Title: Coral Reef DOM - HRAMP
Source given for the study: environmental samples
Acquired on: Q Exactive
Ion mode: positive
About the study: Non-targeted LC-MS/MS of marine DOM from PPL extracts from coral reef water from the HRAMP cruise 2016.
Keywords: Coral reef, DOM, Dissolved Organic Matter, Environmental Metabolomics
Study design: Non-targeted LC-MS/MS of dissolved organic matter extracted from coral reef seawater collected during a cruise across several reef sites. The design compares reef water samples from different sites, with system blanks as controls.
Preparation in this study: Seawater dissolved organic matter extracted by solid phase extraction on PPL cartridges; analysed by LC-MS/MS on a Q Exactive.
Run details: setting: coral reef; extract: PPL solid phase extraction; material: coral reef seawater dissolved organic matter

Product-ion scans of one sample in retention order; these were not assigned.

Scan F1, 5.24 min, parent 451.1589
281.117 717
327.123 865
341.139 715
355.118 763
355.151 677
387.141 866
407.169 806
419.137 813
433.140 999
433.194 664

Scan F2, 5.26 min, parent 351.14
199.112 163
227.107 186
245.117 216
259.133 159
273.112 184
287.127 242
305.138 179
333.133 321
333.171 181
351.143 999

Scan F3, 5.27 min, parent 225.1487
85.029 914
99.044 517
107.086 239
121.101 199
123.081 200
123.117 650
151.076 289
167.107 254
207.138 999
225.148 435

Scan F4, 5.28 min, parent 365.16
171.117 191
199.112 198
227.107 186
241.122 201
287.128 240
301.143 270
319.155 232
329.138 212
347.151 399
365.159 999

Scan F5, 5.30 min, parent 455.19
201.090 742
257.117 910
285.112 883
299.127 893
345.134 801
359.108 777
373.170 722
377.120 963
437.142 788
447.347 999

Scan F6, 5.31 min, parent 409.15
211.112 134
257.116 134
285.112 145
313.143 129
331.117 154
331.155 154
345.132 136
391.132 180
391.183 169
409.147 999

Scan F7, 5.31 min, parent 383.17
227.107 214
245.117 208
259.133 205
287.127 305
301.143 225
305.138 218
319.154 206
347.149 251
365.161 237
383.168 999

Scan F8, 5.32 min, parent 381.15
215.107 185
229.122 222
257.117 223
271.133 179
285.112 181
303.122 192
317.139 213
345.133 171
363.145 307
381.154 999

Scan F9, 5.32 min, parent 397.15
227.107 208
273.112 249
287.127 209
301.107 272
301.143 204
319.118 221
333.134 235
351.144 206
379.134 249
397.146 999

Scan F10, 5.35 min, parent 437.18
89.060 324
133.086 197
341.139 181
355.154 153
359.152 164
373.168 193
405.161 187
419.132 164
419.178 207
437.182 999

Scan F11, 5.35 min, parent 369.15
217.122 293
231.102 346
245.117 396
273.112 426
287.127 309
291.122 359
305.138 367
333.133 342
351.145 431
369.152 999

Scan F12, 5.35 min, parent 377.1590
159.117 141
211.113 130
253.124 128
271.133 154
299.128 131
313.143 209
331.155 153
341.139 139
359.150 268
377.160 999
